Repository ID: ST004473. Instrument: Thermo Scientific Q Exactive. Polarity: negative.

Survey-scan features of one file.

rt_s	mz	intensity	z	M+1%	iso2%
1051	91.059	1.2e4	-	-	-
1051	183.066	1.1e4	-	-	-
1051	228.005	1.1e4	-	-	-
1051	108.021	1.5e4	-	-	-
1052	122.025	4.0e4	-	-	-
1052	173.045	1.2e4	-	-	-
1052	134.025	1.2e4	-	-	-
1053	154.940	5.5e4	-	-	-
1053	88.997	5.0e4	-	-	-
1053	204.971	1.8e4	-	-	-
1053	338.917	9.4e3	-	-	-
1054	180.030	1.8e4	-	-	-
1054	240.947	1.7e4	-	-	-
1054	197.082	1.4e4	-	-	-
1054	215.093	9.6e3	-	-	-
1054	155.064	4.4e4	-	-	-
1054	89.052	3.9e4	-	-	-
1054	117.002	1.4e4	-	-	-
1054	314.888	1.2e4	-	-	-
1054	223.082	1.1e4	-	-	-
1054	574.798	1.1e4	-	-	-
1054	175.061	1.1e4	-	-	-
1055	98.975	1.4e4	-	-	-
1055	93.973	1.0e4	-	-	-
1056	162.960	1.4e4	-	-	-
1056	159.894	1.3e4	-	-	-
1056	186.114	1.1e4	-	-	-
1056	220.179	9.5e3	-	-	-
1057	83.050	1.9e4	-	-	-
1057	99.038	1.5e4	-	-	-
1057	548.016	1.4e4	-	-	-
1057	187.061	1.2e4	-	-	-
1057	125.061	1.2e4	-	-	-
1057	130.041	1.1e4	-	-	-
1057	138.067	1.0e4	-	-	-
1057	358.870	2.6e4	-	-	-
1057	254.921	1.7e4	-	-	-
1057	220.900	1.4e4	-	-	-
1057	494.832	1.2e4	-	-	-
1057	228.205	1.2e4	-	-	-
